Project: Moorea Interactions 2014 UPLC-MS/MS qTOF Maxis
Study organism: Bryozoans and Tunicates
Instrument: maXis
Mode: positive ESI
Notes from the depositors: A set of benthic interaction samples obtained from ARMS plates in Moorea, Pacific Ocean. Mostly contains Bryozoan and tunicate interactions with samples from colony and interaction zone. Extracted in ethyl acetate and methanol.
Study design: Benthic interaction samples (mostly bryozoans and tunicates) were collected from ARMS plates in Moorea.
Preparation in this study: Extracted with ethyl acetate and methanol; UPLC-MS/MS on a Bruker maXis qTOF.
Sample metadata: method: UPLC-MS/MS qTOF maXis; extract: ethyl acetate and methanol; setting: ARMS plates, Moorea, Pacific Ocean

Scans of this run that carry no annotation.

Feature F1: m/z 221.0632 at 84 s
++++ above 70% of base peak: m/z 116.931
+++ 30-70%: m/z 194.903, 135.940, 146.110, 136.951, 134.943, 131.017, 170.968, 160.905, 180.949
++ 10-30%: m/z 165.831

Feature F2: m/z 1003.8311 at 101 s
++++ above 70% of base peak: m/z 944.004
+++ 30-70%: m/z 943.986
++ 10-30%: m/z 84.930, 774.650, 944.993, 944.092, 948.380, 852.708, 960.421
+ below 10%: m/z 944.703

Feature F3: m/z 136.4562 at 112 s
++++ above 70% of base peak: m/z 134.944
+++ 30-70%: m/z 69.891
++ 10-30%: m/z 106.964, 116.936

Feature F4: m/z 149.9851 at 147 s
++++ above 70% of base peak: m/z 116.931
+++ 30-70%: m/z 130.944, 134.936

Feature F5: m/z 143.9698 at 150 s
++++ above 70% of base peak: m/z 124.975, 104.007
+++ 30-70%: m/z 116.934
++ 10-30%: m/z 140.574

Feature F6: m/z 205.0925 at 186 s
++++ above 70% of base peak: m/z 138.966
+++ 30-70%: m/z 154.990, 111.052, 164.982, 182.950, 184.070, 125.973, 156.998, 183.946, 134.941, 76.992, 114.997, 110.009, 115.969

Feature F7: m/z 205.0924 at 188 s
++++ above 70% of base peak: m/z 156.974
+++ 30-70%: m/z 154.985, 101.947, 120.948, 184.971, 174.980, 90.952, 142.978, 134.092, 200.937, 125.962, 146.969, 160.988, 104.958

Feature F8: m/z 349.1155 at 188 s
++++ above 70% of base peak: m/z 149.103, 246.941, 205.892, 230.932, 260.924
+++ 30-70%: m/z 270.924, 226.015, 214.905, 304.876, 195.106, 213.909, 294.900, 232.928, 291.866

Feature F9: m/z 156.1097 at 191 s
++++ above 70% of base peak: m/z 142.984
+++ 30-70%: m/z 115.975, 133.958
++ 10-30%: m/z 116.930, 134.942, 133.984, 88.949, 138.945, 135.938
+ below 10%: m/z 144.009

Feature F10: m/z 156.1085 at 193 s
++++ above 70% of base peak: m/z 124.974
++ 10-30%: m/z 103.056, 106.960, 142.985, 133.977, 117.967, 118.928, 89.948, 134.945, 116.932, 115.968

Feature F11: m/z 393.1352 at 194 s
++++ above 70% of base peak: m/z 149.020, 151.013, 336.900, 238.964, 282.946
+++ 30-70%: m/z 279.953, 199.182, 236.046, 287.884, 311.937, 266.965, 320.893, 150.027, 372.870

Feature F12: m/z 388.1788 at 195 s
++++ above 70% of base peak: m/z 205.131, 133.085
+++ 30-70%: m/z 274.853, 307.877, 310.899, 318.913, 204.082, 209.947, 177.125, 64.937, 149.028, 263.872, 308.903, 101.959

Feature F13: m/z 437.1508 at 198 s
++++ above 70% of base peak: m/z 368.886
+++ 30-70%: m/z 353.032, 414.874, 123.126, 321.895, 378.877, 364.877, 347.861, 370.892, 282.879, 307.904, 112.988, 314.894, 362.847

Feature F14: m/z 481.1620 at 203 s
++++ above 70% of base peak: m/z 232.932, 438.850, 363.126
+++ 30-70%: m/z 272.899, 369.115, 372.189, 421.275, 311.921, 359.953, 283.231, 364.852, 223.093, 194.117, 342.878

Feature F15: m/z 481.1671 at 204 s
++++ above 70% of base peak: m/z 454.310, 320.881, 372.899
+++ 30-70%: m/z 347.222, 325.309, 394.883, 159.072, 212.920, 447.832, 448.652, 342.182, 380.114, 392.874, 297.191

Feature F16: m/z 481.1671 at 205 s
++++ above 70% of base peak: m/z 479.240, 351.355, 395.884, 338.898, 283.895
+++ 30-70%: m/z 478.783, 376.900, 307.966, 284.817, 280.278, 119.911, 469.818, 415.071, 238.814

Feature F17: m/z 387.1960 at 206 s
++++ above 70% of base peak: m/z 205.130
+++ 30-70%: m/z 370.879, 178.155, 179.122, 312.385, 269.912, 303.196
++ 10-30%: m/z 158.925, 328.885, 242.925, 368.875, 116.077, 221.933, 318.967

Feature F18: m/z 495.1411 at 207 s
++++ above 70% of base peak: m/z 378.852
+++ 30-70%: m/z 437.214, 429.858, 359.871, 381.892, 215.079, 389.053, 156.000, 418.839, 123.056, 347.174, 329.140, 277.111, 342.882

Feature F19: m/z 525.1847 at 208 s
++++ above 70% of base peak: m/z 230.088, 313.881, 475.238, 218.895
+++ 30-70%: m/z 431.434, 454.289, 130.046, 240.091, 339.979, 325.367, 512.107, 388.880, 472.075, 482.221

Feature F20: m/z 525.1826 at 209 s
++++ above 70% of base peak: m/z 405.433, 311.055, 452.321, 464.249, 334.735, 428.860
+++ 30-70%: m/z 380.864, 519.709, 425.901, 227.052, 450.319, 342.904, 504.075, 254.874

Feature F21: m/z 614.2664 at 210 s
++++ above 70% of base peak: m/z 199.184, 313.190, 426.271, 200.103
+++ 30-70%: m/z 327.226, 511.358, 355.239, 242.147, 284.198, 398.280, 227.178, 328.243, 314.191, 379.418

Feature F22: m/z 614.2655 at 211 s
++++ above 70% of base peak: m/z 426.271, 313.190, 200.098
+++ 30-70%: m/z 284.192, 470.137, 285.182, 227.178, 252.135, 127.085, 242.913, 400.658, 242.142, 229.760, 382.083

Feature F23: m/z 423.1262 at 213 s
++++ above 70% of base peak: m/z 205.131
+++ 30-70%: m/z 178.119
++ 10-30%: m/z 241.070, 206.136, 421.243, 287.063, 327.882
+ below 10%: m/z 248.062, 242.070, 290.889, 149.009, 159.080, 176.074, 258.905

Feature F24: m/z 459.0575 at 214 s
++++ above 70% of base peak: m/z 241.068
++ 10-30%: m/z 181.045, 159.063
+ below 10%: m/z 108.093, 242.074, 103.089, 320.902, 63.895, 128.993, 209.087, 276.158, 207.105, 360.373, 243.061

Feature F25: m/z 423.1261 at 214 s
++++ above 70% of base peak: m/z 205.131
+++ 30-70%: m/z 241.068, 178.121
++ 10-30%: m/z 289.907, 173.019, 164.148, 371.714, 70.916, 159.067, 385.876, 181.047, 270.922, 334.858, 231.054

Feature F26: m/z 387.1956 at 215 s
++++ above 70% of base peak: m/z 205.131
++ 10-30%: m/z 178.121, 275.857, 186.991, 215.864, 313.814, 194.175, 169.045, 223.134, 208.214, 291.898, 223.893, 206.134, 206.993

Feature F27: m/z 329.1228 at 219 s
++++ above 70% of base peak: m/z 69.958, 283.103, 219.988, 167.089, 193.074, 153.054
+++ 30-70%: m/z 217.134, 290.897, 290.920, 250.861, 144.077, 283.905, 241.069, 205.129

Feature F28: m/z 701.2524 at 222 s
++++ above 70% of base peak: m/z 464.261, 609.170, 133.086, 311.030, 463.332, 605.225
+++ 30-70%: m/z 611.208, 659.826, 134.091, 556.819, 569.807, 438.880, 180.896, 497.905

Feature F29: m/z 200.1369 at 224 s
++++ above 70% of base peak: m/z 138.956, 156.966
+++ 30-70%: m/z 120.957, 140.961, 131.070, 158.967, 118.946, 174.976, 176.979, 157.956, 175.969, 131.976, 150.952, 164.008

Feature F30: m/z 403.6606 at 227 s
++++ above 70% of base peak: m/z 166.096, 205.135, 359.886, 287.974, 133.085, 384.863, 222.129, 304.986, 221.105, 221.128, 338.884, 346.896, 98.007, 155.102

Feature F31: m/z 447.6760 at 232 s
++++ above 70% of base peak: m/z 144.077
+++ 30-70%: m/z 199.125, 166.089, 360.932, 384.887, 222.150, 133.084, 175.089, 434.281, 96.952, 352.340, 102.068, 338.829, 188.102

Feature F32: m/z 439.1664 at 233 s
++++ above 70% of base peak: m/z 133.093
+++ 30-70%: m/z 177.122, 437.197, 414.723, 122.067, 200.187, 436.243, 130.055, 342.047, 286.996, 384.973, 178.123, 144.103, 131.118

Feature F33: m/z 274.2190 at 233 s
++++ above 70% of base peak: m/z 198.929, 199.931
+++ 30-70%: m/z 216.941, 235.957
++ 10-30%: m/z 265.196, 204.939, 252.958, 152.950, 155.041, 158.930, 220.939, 260.919, 74.072, 168.924

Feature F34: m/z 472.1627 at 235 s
++++ above 70% of base peak: m/z 166.090
+++ 30-70%: m/z 71.887, 144.079, 342.786, 176.959, 188.108, 448.244, 384.824, 377.881, 232.265, 408.168, 392.689, 395.864, 221.143

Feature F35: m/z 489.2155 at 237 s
++++ above 70% of base peak: m/z 177.112
+++ 30-70%: m/z 412.849, 446.895, 430.133, 417.943, 166.087, 398.908, 404.839, 421.207, 155.095, 336.654, 199.136
++ 10-30%: m/z 133.086, 210.120

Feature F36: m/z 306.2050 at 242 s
++++ above 70% of base peak: m/z 146.120
+++ 30-70%: m/z 244.224, 200.205, 263.905, 260.919, 102.088, 170.787, 261.938, 95.896, 142.086, 132.101, 156.179, 218.061, 245.900

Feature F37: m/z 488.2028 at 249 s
++++ above 70% of base peak: m/z 392.829, 312.853, 302.373
+++ 30-70%: m/z 156.968, 320.934, 370.898, 299.713, 350.871, 281.141, 293.058, 413.783, 413.274, 274.123, 338.386

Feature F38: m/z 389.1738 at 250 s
++++ above 70% of base peak: m/z 149.026
+++ 30-70%: m/z 260.961, 251.905, 354.860, 370.913
++ 10-30%: m/z 133.102, 123.120, 333.183, 196.056, 227.007, 324.102, 264.872, 336.359, 290.900

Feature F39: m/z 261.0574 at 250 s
++++ above 70% of base peak: m/z 218.940, 226.926
+++ 30-70%: m/z 230.937, 200.936, 210.115, 105.067, 174.065, 129.059, 252.850, 160.997, 132.985, 180.949, 182.978, 203.910

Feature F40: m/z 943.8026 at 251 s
++++ above 70% of base peak: m/z 825.562, 703.749, 909.096, 698.736, 760.800, 804.884, 796.780
+++ 30-70%: m/z 846.618, 809.731, 474.910, 45.043, 115.036, 906.790, 832.759

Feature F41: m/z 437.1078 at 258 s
++++ above 70% of base peak: m/z 312.892, 332.856, 388.837, 222.031, 388.425, 414.848
+++ 30-70%: m/z 169.926, 413.201, 378.380, 419.177, 396.838, 124.084, 343.918, 379.336

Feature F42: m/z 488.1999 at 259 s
++++ above 70% of base peak: m/z 350.881, 365.019, 172.024, 298.911, 344.855, 324.156, 384.957, 396.853, 470.253, 136.022, 414.896, 375.893, 424.035, 227.169

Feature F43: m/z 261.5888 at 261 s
++++ above 70% of base peak: m/z 236.941
+++ 30-70%: m/z 230.925, 138.960, 152.958
++ 10-30%: m/z 143.048, 134.939, 198.960, 235.168, 215.756, 141.054, 214.222, 150.089, 218.944, 244.934

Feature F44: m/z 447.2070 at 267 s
++++ above 70% of base peak: m/z 333.067, 317.834, 334.913
+++ 30-70%: m/z 350.870, 245.916, 328.207, 342.922, 276.896, 407.425, 102.068, 184.101, 230.843, 212.943, 184.990

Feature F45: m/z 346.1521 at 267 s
++++ above 70% of base peak: m/z 230.139
+++ 30-70%: m/z 267.022, 122.083, 251.208, 258.951, 277.912, 308.912, 231.142, 201.063, 149.899, 253.134, 250.959, 249.911, 158.113

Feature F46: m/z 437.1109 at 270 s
++++ above 70% of base peak: m/z 378.875, 235.059, 218.934
+++ 30-70%: m/z 336.107, 341.870, 338.902, 387.896, 399.151, 329.137, 381.962, 396.917, 230.934, 242.903, 179.069

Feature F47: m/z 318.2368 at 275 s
++++ above 70% of base peak: m/z 256.263
+++ 30-70%: m/z 95.016, 252.113, 189.063, 239.940, 132.106, 219.019, 260.913, 111.042
++ 10-30%: m/z 215.887, 159.030, 300.288, 159.118, 257.267

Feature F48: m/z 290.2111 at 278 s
++++ above 70% of base peak: m/z 228.235
+++ 30-70%: m/z 288.286, 212.938, 102.098, 101.004
++ 10-30%: m/z 47.006, 106.087, 218.931, 233.127, 131.000, 109.062, 137.978, 176.907, 247.080

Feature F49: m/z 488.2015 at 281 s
++++ above 70% of base peak: m/z 413.274
+++ 30-70%: m/z 159.060, 470.285, 102.074, 304.337, 360.856, 416.417, 378.825, 413.306, 428.846, 287.326, 429.903, 403.896, 475.117

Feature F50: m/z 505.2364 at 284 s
++++ above 70% of base peak: m/z 243.167, 360.879, 396.853, 486.256, 424.998, 350.896
+++ 30-70%: m/z 231.121, 478.547, 475.308, 103.916, 161.873, 433.071, 273.912, 396.980

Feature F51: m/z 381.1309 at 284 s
++++ above 70% of base peak: m/z 196.209
+++ 30-70%: m/z 272.263
++ 10-30%: m/z 273.843, 296.859, 203.912, 231.944, 232.957, 146.005, 114.097, 219.004, 317.286, 351.869, 198.085, 48.031

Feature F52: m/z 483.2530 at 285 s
++++ above 70% of base peak: m/z 412.286
+++ 30-70%: m/z 358.793, 368.901, 316.196, 292.897, 195.027, 117.088, 229.157, 402.910, 183.120, 226.169, 421.219, 304.992, 130.059

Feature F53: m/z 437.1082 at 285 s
++++ above 70% of base peak: m/z 119.098, 346.841, 379.971, 153.002, 318.907, 380.976, 301.927, 377.182, 311.170, 206.962, 266.145, 352.859, 387.856, 181.081

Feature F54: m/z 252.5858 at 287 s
++++ above 70% of base peak: m/z 107.084, 198.934, 105.071, 230.934
+++ 30-70%: m/z 149.004, 216.945, 235.930, 180.934, 208.932, 217.929, 218.925, 181.081, 194.095, 199.928

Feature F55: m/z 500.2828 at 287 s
++++ above 70% of base peak: m/z 408.156, 147.122, 381.846, 440.114, 345.853, 401.861, 388.884, 212.080, 441.166, 469.758, 351.970, 385.843, 212.917, 247.093

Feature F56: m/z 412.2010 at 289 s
++++ above 70% of base peak: m/z 158.081
+++ 30-70%: m/z 108.089, 337.151, 100.858, 293.350, 176.148, 175.150, 183.152, 201.165, 400.893, 184.098, 214.141, 263.179, 182.147

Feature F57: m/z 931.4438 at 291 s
++++ above 70% of base peak: m/z 466.316
+++ 30-70%: m/z 430.293, 448.305
++ 10-30%: m/z 412.280, 467.326, 468.332, 449.311
+ below 10%: m/z 319.326, 431.297, 413.288, 412.356, 427.367, 432.347, 133.086

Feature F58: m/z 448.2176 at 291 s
++++ above 70% of base peak: m/z 337.252, 319.238, 412.286
+++ 30-70%: m/z 172.102, 244.126, 158.867, 210.141, 185.095, 211.249, 220.862, 250.185, 166.075, 320.242, 384.403

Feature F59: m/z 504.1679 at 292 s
++++ above 70% of base peak: m/z 498.549, 321.383, 147.100, 436.114, 272.880, 408.815
+++ 30-70%: m/z 255.144, 360.286, 407.188, 319.280, 330.390, 321.893, 175.979, 288.906

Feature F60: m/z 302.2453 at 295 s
++++ above 70% of base peak: m/z 106.085, 240.945
+++ 30-70%: m/z 201.906, 215.896, 126.025, 256.081, 207.910, 171.018, 187.949, 135.050, 272.886, 85.897, 201.079, 203.092

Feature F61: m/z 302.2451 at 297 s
++++ above 70% of base peak: m/z 157.107, 106.090, 299.894, 183.081, 202.144, 248.962, 134.035, 248.940, 200.037, 102.091, 226.111
+++ 30-70%: m/z 139.996, 233.919, 285.280

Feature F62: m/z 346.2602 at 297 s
++++ above 70% of base peak: m/z 284.289
++ 10-30%: m/z 191.042, 204.881, 210.942, 275.923, 258.905, 132.850, 233.895, 320.360, 271.102, 328.880, 106.993, 169.105, 219.083

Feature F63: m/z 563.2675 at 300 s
++++ above 70% of base peak: m/z 399.897, 454.844, 468.211, 147.088, 215.183
+++ 30-70%: m/z 105.071, 198.146, 393.051, 465.131, 445.847, 418.370, 279.981, 336.285, 352.869

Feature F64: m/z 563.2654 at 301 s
++++ above 70% of base peak: m/z 447.781, 117.094, 288.922, 468.942
+++ 30-70%: m/z 391.362, 437.140, 417.837, 201.974, 422.832, 175.083, 455.862, 359.915, 382.273, 453.348

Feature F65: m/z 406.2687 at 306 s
++++ above 70% of base peak: m/z 300.289
+++ 30-70%: m/z 221.202, 110.032, 344.312, 317.368, 181.059, 135.006, 149.009, 272.929, 317.145, 123.045, 305.156, 272.266, 221.942

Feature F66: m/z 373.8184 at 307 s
++++ above 70% of base peak: m/z 290.897, 288.936, 169.051, 234.136, 279.071, 357.893, 306.860, 233.978
+++ 30-70%: m/z 188.026, 225.162, 277.956, 356.897, 165.087, 128.148

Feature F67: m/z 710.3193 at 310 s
++++ above 70% of base peak: m/z 437.192
+++ 30-70%: m/z 438.191, 219.997, 432.844
++ 10-30%: m/z 360.395, 487.344, 107.965, 243.155, 296.256, 603.871, 246.122, 660.731, 672.715, 491.700

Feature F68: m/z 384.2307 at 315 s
++++ above 70% of base peak: m/z 208.045, 360.716, 145.103, 288.098, 107.049, 139.014
+++ 30-70%: m/z 299.995, 304.894, 210.966, 290.907, 292.894, 296.879, 314.875, 330.903

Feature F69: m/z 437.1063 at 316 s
++++ above 70% of base peak: m/z 223.114, 309.895, 303.130, 434.388, 315.910, 372.342, 189.165, 347.396, 135.119, 381.104
+++ 30-70%: m/z 219.016, 256.263, 209.009, 242.950

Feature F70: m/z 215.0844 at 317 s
++++ above 70% of base peak: m/z 124.013
+++ 30-70%: m/z 116.932, 165.039, 90.953, 163.967, 147.018, 120.957, 145.961, 193.945, 204.918, 109.911, 121.059
++ 10-30%: m/z 132.049, 192.003

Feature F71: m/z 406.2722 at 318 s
++++ above 70% of base peak: m/z 300.289
+++ 30-70%: m/z 344.314
++ 10-30%: m/z 301.293, 146.120, 132.104, 345.314, 302.299
+ below 10%: m/z 133.107, 114.095, 387.380, 226.034, 293.766, 244.966, 296.335

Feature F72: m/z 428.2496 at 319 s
++++ above 70% of base peak: m/z 263.922, 185.039, 107.092, 320.013, 123.049, 331.247, 258.049, 107.055, 279.942
+++ 30-70%: m/z 201.136, 385.234, 99.082, 313.205, 387.233

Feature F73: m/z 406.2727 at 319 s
++++ above 70% of base peak: m/z 300.290
+++ 30-70%: m/z 344.317
++ 10-30%: m/z 345.315, 301.294, 132.103
+ below 10%: m/z 190.139, 146.118, 310.939, 198.029, 132.127, 212.233, 125.060, 378.783, 306.979

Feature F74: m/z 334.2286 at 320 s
++++ above 70% of base peak: m/z 242.250, 133.106
+++ 30-70%: m/z 166.105, 154.052, 299.909, 222.915, 106.086, 191.120, 218.955, 176.077, 297.888, 243.252, 331.204, 276.915

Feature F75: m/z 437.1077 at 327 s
++++ above 70% of base peak: m/z 392.843, 136.935, 290.900, 296.879, 135.083
+++ 30-70%: m/z 291.905, 325.913, 326.071, 435.275, 172.066, 254.928, 287.981, 372.854, 156.035

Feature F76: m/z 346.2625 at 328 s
++++ above 70% of base peak: m/z 284.293
+++ 30-70%: m/z 285.302
++ 10-30%: m/z 146.118, 240.292, 292.990, 297.905, 298.310, 284.190, 329.314, 90.991, 158.131, 200.784, 257.270, 283.972

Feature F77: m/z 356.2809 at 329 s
++++ above 70% of base peak: m/z 338.355
+++ 30-70%: m/z 212.914, 128.040, 210.885, 267.123, 243.046, 134.909, 226.076, 263.873, 270.965, 301.937, 336.330, 194.910, 338.328

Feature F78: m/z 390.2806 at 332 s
++++ above 70% of base peak: m/z 328.319, 284.296
+++ 30-70%: m/z 314.847, 183.966, 273.866, 305.145, 131.948, 192.072, 138.104, 350.859, 286.279, 295.175, 329.330, 338.836

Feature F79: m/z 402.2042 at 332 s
++++ above 70% of base peak: m/z 174.077, 230.138
+++ 30-70%: m/z 286.200, 102.057, 400.378
++ 10-30%: m/z 338.329, 132.065, 158.122, 210.975, 269.876, 287.204, 299.964, 216.940, 365.700

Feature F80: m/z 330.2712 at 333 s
++++ above 70% of base peak: m/z 270.281, 128.984
+++ 30-70%: m/z 268.907, 200.868, 312.322, 220.921, 106.080, 216.935, 136.097, 118.041, 123.118, 312.357, 233.905, 114.008

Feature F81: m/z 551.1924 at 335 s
++++ above 70% of base peak: m/z 436.329
+++ 30-70%: m/z 129.052, 395.487, 225.048, 117.967, 289.218, 453.347, 396.825, 438.211, 246.071, 430.801, 192.014, 357.069, 402.809

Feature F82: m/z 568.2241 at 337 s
++++ above 70% of base peak: m/z 184.073
+++ 30-70%: m/z 438.201
++ 10-30%: m/z 436.014, 413.318, 439.184, 464.368, 306.898, 172.013, 278.898, 144.101, 446.305, 142.864, 528.783, 173.124

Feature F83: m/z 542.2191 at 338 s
++++ above 70% of base peak: m/z 184.073
++ 10-30%: m/z 401.191, 321.348, 166.796, 401.219, 109.934, 184.114, 411.848, 321.897, 191.032, 185.071, 485.252, 222.915, 279.938

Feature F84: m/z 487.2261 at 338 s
++++ above 70% of base peak: m/z 310.035, 347.159, 422.787, 116.047, 140.069, 162.940, 378.881, 146.060, 236.157, 274.057, 431.223, 349.880, 386.890, 437.182

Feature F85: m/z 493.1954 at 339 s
++++ above 70% of base peak: m/z 184.073
+++ 30-70%: m/z 184.109
++ 10-30%: m/z 431.211, 286.251, 146.989, 87.060, 356.138, 125.102, 255.226, 317.155, 251.182, 124.998, 121.098, 241.196

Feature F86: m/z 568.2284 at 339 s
++++ above 70% of base peak: m/z 184.073
++ 10-30%: m/z 185.078, 181.102, 124.079, 391.826, 313.993, 269.109, 386.241, 285.243, 432.173, 250.043, 338.298, 464.295, 104.111

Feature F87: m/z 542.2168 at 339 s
++++ above 70% of base peak: m/z 184.075
++ 10-30%: m/z 258.110, 442.507, 434.160, 480.999, 163.044, 147.124, 150.965, 185.084, 77.895, 124.999, 481.340, 95.087, 328.870

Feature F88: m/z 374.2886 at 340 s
++++ above 70% of base peak: m/z 312.330, 248.962, 283.901, 184.075, 249.154, 250.921, 253.229, 173.116, 102.088
+++ 30-70%: m/z 126.168, 284.290, 305.170, 228.928, 290.903

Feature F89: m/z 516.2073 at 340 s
++++ above 70% of base peak: m/z 184.072
+++ 30-70%: m/z 146.979, 410.199, 185.079
++ 10-30%: m/z 439.234, 473.714, 125.003, 220.986, 239.131, 357.859, 312.262, 121.100, 162.905, 412.324

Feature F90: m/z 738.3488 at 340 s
++++ above 70% of base peak: m/z 437.193
+++ 30-70%: m/z 438.201
++ 10-30%: m/z 359.258, 439.198, 199.181, 397.048, 489.585, 198.116, 548.754, 616.688, 510.259, 379.281, 109.110, 123.109

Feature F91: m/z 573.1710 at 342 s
++++ above 70% of base peak: m/z 142.940
+++ 30-70%: m/z 184.074, 437.193, 301.154, 392.828, 513.369, 473.329
++ 10-30%: m/z 224.036, 332.182, 418.469, 296.239, 405.189, 459.850, 462.165
